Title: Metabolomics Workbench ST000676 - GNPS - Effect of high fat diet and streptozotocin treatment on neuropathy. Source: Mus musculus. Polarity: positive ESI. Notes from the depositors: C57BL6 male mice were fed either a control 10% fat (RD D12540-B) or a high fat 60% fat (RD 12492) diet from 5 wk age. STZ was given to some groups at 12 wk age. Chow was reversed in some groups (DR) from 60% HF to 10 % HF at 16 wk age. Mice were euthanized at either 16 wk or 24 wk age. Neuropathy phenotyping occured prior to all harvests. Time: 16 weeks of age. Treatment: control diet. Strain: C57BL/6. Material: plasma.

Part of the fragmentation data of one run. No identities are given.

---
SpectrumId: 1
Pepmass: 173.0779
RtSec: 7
mass_to_charge: [69.9614,69.9679,71.9387,81.0653,89.0355,91.0534,104.9921,112.9176,113.9483,114.0875,114.1032,116.0450,128.0802,129.0676,131.0797,141.9473,154.9749,155.0708,155.1023,156.0462,156.0630,173.0752]
intensity: [1.9,0.8,3.4,0.8,2.1,1.0,0.6,0.8,15.6,2.2,0.6,0.8,1.2,0.6,5.8,0.9,12.2,1.6,0.7,0.9,0.7,100.0]

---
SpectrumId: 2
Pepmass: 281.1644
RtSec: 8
mass_to_charge: [121.0281,122.0314,123.0332,149.0223,150.0257,151.0275,205.0856,206.0881,207.0914,281.1654]
intensity: [3.3,3.5,2.9,53.0,73.9,100.0,3.2,7.7,20.2,28.1]

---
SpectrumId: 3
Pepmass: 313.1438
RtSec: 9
mass_to_charge: [59.0614,91.0542,149.0221,181.0869,205.0856,212.1256,239.0724,257.2426,271.1608,271.9365,295.2014,296.2172,313.1458]
intensity: [2.9,74.7,100.0,2.9,36.4,2.0,5.3,2.3,3.0,7.5,2.8,3.3,75.1]

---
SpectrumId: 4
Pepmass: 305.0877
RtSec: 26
mass_to_charge: [91.0607,103.9499,112.8926,114.8895,116.8890,120.9772,124.9199,136.9354,136.9444,138.9397,140.9368,207.0109,207.0261,207.0528,213.2347,220.9447,222.1175,222.9049,222.9391,222.9897,223.0198,223.0682,223.1390,246.7789,260.9404,261.1002,270.1687,305.0880]
intensity: [0.9,1.6,3.9,1.2,0.7,26.7,0.8,1.4,2.2,3.2,6.2,4.1,2.6,1.2,1.0,1.7,1.9,1.8,2.6,7.4,2.2,0.8,5.9,0.8,0.8,2.1,1.4,100.0]

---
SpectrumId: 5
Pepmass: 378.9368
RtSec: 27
mass_to_charge: [112.8936,114.8933,116.8917,136.9403,138.9418,152.9303,152.9740,160.9025,198.9546,215.0448,218.9444,222.9830,234.9094,280.8951,280.9554,281.0076,281.0663,296.8778,296.9340,297.0526,297.1090,297.1751,319.0381,319.0517,319.0954,319.1321,335.0254,378.9332]
intensity: [10.2,37.6,11.3,42.9,8.0,4.8,6.7,6.2,76.2,14.4,18.9,7.2,6.8,6.6,46.1,6.6,7.4,11.9,28.6,12.4,7.6,11.8,16.2,20.6,12.7,5.3,5.4,100.0]

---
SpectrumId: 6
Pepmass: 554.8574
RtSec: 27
mass_to_charge: [112.8957,136.9379,166.9473,218.9399,226.9843,275.1270,276.9051,277.0811,291.0910,292.8734,303.1034,303.1380,308.9078,312.9171,317.1127,319.0941,328.9930,329.0590,329.1153,374.8787,390.9954,397.1369,409.1695,456.8784,457.0300,457.1941,472.8701,494.8965]
intensity: [40.5,26.9,11.4,14.7,10.9,13.1,26.6,100.0,8.8,76.7,10.2,7.7,10.3,10.4,14.2,8.5,8.0,41.8,27.3,18.3,10.2,7.3,8.9,59.0,10.6,23.5,11.2,11.4]

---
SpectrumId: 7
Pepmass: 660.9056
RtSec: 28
mass_to_charge: [136.9388,166.9531,209.0092,218.9495,234.9177,300.9458,303.0490,316.9181,375.0649,382.9511,383.1635,397.1435,407.0352,409.1645,425.1432,434.9411,435.0388,435.1045,464.9878,480.9340,496.9033,519.0244,562.9280,563.0176,600.9545,601.0476,601.0892,617.2428]
intensity: [27.1,14.5,11.3,19.9,19.9,22.4,35.4,17.4,16.3,12.7,11.0,100.0,11.3,31.7,38.1,10.5,29.2,25.7,14.5,35.6,20.0,17.9,13.3,21.3,11.0,39.6,16.5,11.1]

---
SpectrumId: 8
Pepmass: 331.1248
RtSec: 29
mass_to_charge: [104.9921,166.9498,271.1025,331.1248]
intensity: [88.8,2.4,100.0,74.2]

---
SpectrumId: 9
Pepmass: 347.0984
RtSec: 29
mass_to_charge: [120.9662,287.0771,347.0990]
intensity: [100.0,78.7,45.8]

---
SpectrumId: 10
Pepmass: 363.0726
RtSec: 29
mass_to_charge: [136.9400,303.0519,346.0142,363.0727]
intensity: [100.0,28.6,4.2,16.9]

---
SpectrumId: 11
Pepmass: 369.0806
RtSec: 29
mass_to_charge: [104.9946,105.0684,112.8957,114.8914,120.9631,249.1175,271.0952,271.1666,279.0113,287.0415,287.0772,287.1225,301.0763,301.1440,309.0616,309.1264,316.2316,323.0116,351.0822,351.1443,352.2826,369.0801]
intensity: [0.6,1.3,2.6,0.5,2.2,1.0,0.6,0.6,2.8,1.1,5.3,3.8,1.1,2.5,5.7,1.6,2.0,1.0,0.9,0.5,1.4,100.0]

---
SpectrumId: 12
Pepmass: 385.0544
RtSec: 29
mass_to_charge: [120.9662,136.9392,287.0763,287.1179,302.9633,303.0500,303.1189,317.1158,323.9994,325.0340,325.1079,367.9986,385.0560]
intensity: [2.6,25.6,2.2,0.9,1.0,37.9,9.0,2.2,1.0,20.9,1.8,0.9,100.0]
